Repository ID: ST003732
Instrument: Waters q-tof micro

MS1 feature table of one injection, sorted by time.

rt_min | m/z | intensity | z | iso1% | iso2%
6.17 | 555.535 | 1.0e4 | 1 | 35 | 9
6.17 | 1132.032 | 2.3e3 | 1 | 109 | 34
6.17 | 622.608 | 1.4e3 | 1 | 45 | -
6.18 | 759.609 | 4.3e3 | - | - | -
6.18 | 1132.047 | 3.3e3 | 1 | 76 | 34
6.18 | 788.613 | 3.0e3 | 1 | 45 | 31
6.18 | 629.547 | 2.3e3 | - | - | -
6.18 | 733.604 | 1.5e3 | - | - | -
6.18 | 709.516 | 1.4e3 | - | - | -
6.19 | 666.602 | 5.5e3 | 1 | 64 | -
6.19 | 829.694 | 4.3e3 | - | - | -
6.19 | 688.533 | 3.4e3 | 1 | 42 | -
6.19 | 338.340 | 2.5e3 | 1 | 27 | -
6.19 | 671.559 | 1.0e4 | 1 | 47 | -
6.19 | 367.321 | 4.8e3 | 1 | 30 | -
6.19 | 830.703 | 4.6e3 | 1 | 49 | -
6.19 | 1200.072 | 2.7e3 | - | - | -
6.19 | 847.681 | 2.6e3 | - | - | -
6.19 | 631.556 | 1.6e3 | - | - | -
6.19 | 732.586 | 4.2e3 | 1 | 49 | -
6.19 | 876.647 | 4.1e3 | 1 | 53 | -
6.19 | 624.573 | 1.9e3 | - | - | -
6.19 | 607.559 | 1.5e3 | - | - | -
6.20 | 687.531 | 6.0e3 | - | - | -
6.20 | 928.743 | 1.7e3 | 1 | 73 | -
6.20 | 801.676 | 1.5e3 | - | - | -
6.20 | 866.662 | 9.1e3 | 1 | 60 | 24
6.20 | 647.548 | 3.7e3 | - | - | -
6.20 | 631.568 | 2.1e3 | - | - | -
6.20 | 934.656 | 1.9e3 | - | - | -
6.20 | 798.680 | 7.4e3 | 1 | 54 | 20
6.20 | 780.669 | 3.5e3 | 1 | 52 | 14
6.20 | 902.730 | 1.6e3 | 1 | 49 | 33
6.21 | 339.290 | 7.0e3 | 1 | 23 | -
6.21 | 668.615 | 4.2e3 | 1 | 47 | -
6.21 | 690.683 | 1.5e3 | - | - | -
6.21 | 632.635 | 5.0e3 | 1 | 36 | -
6.21 | 605.549 | 9.9e3 | 1 | 39 | -
6.21 | 623.559 | 4.3e3 | - | - | -
6.21 | 784.625 | 2.4e3 | 1 | 59 | -
6.21 | 597.545 | 2.2e3 | - | - | -
6.23 | 760.609 | 6.0e3 | 1 | 40 | -
6.23 | 918.690 | 2.5e3 | - | - | -
6.23 | 1074.787 | 2.6e3 | 1 | 87 | -
6.23 | 879.699 | 1.8e3 | 1 | 64 | -
6.23 | 837.698 | 1.7e3 | - | - | -
6.23 | 658.605 | 1.5e3 | - | - | -
6.24 | 878.711 | 3.3e3 | - | - | -
6.24 | 772.274 | 3.1e3 | 1 | 72 | 72
6.24 | 960.671 | 1.4e3 | - | - | -
6.24 | 919.705 | 1.3e3 | - | - | -
6.24 | 934.672 | 1.6e3 | - | - | -
6.24 | 898.730 | 2.1e3 | - | - | -
6.24 | 837.668 | 1.6e3 | - | - | -
6.25 | 863.699 | 5.5e3 | 1 | 57 | 14
6.25 | 924.604 | 3.5e3 | - | - | -
6.25 | 926.620 | 1.7e3 | - | - | -
6.25 | 819.821 | 1.4e3 | - | - | -
6.25 | 974.751 | 5.9e3 | 1 | 58 | 30
6.25 | 976.622 | 3.5e3 | 1 | 82 | 19
6.25 | 804.701 | 2.8e3 | - | - | -
6.25 | 823.680 | 2.1e3 | - | - | -
6.25 | 636.629 | 2.6e3 | - | - | -
6.26 | 819.581 | 1.6e3 | 1 | 61 | -
6.26 | 819.514 | 1.5e3 | - | - | -
6.26 | 819.814 | 1.4e3 | 1 | 63 | -
6.26 | 841.146 | 1.1e4 | 1 | 20 | -
6.26 | 803.698 | 5.5e3 | - | - | -
6.26 | 819.194 | 2.5e3 | - | - | -
6.26 | 819.346 | 2.0e3 | - | - | -
6.26 | 825.689 | 1.5e3 | - | - | -
6.26 | 837.636 | 1.5e3 | 2 | 96 | -
6.26 | 925.618 | 4.1e3 | - | - | -
6.26 | 878.728 | 2.5e3 | - | - | -
6.26 | 791.557 | 1.8e3 | - | - | -
6.26 | 902.620 | 1.6e3 | - | - | -
6.27 | 855.703 | 3.0e3 | - | - | -
6.27 | 842.171 | 1.6e3 | - | - | -
6.27 | 904.689 | 1.4e3 | - | - | -
6.28 | 878.720 | 3.0e3 | - | - | -
6.28 | 788.610 | 1.4e3 | - | - | -
6.28 | 854.697 | 5.0e3 | - | - | -
6.28 | 872.716 | 2.2e3 | - | - | -
6.28 | 760.592 | 2.0e3 | 1 | 55 | -
6.28 | 893.679 | 1.4e3 | - | - | -
6.28 | 656.581 | 2.4e3 | 1 | 44 | -
6.28 | 708.617 | 1.9e3 | 1 | 40 | 27
6.28 | 812.543 | 1.4e3 | - | - | -
6.29 | 1025.790 | 2.4e3 | - | - | -
6.29 | 892.675 | 2.2e3 | - | - | -
6.29 | 839.163 | 1.3e3 | - | - | -
6.30 | 867.701 | 2.3e3 | - | - | -
6.30 | 1024.772 | 5.3e3 | - | - | -
6.30 | 427.326 | 1.7e3 | 2 | 73 | -
6.30 | 923.727 | 1.6e3 | - | - | -
6.30 | 612.606 | 1.3e3 | 1 | 58 | -
6.30 | 873.742 | 1.3e3 | 1 | 49 | -
6.31 | 184.074 | 3.7e3 | - | - | -
6.31 | 790.667 | 4.4e3 | 1 | 49 | -
6.31 | 878.657 | 3.6e3 | - | - | -
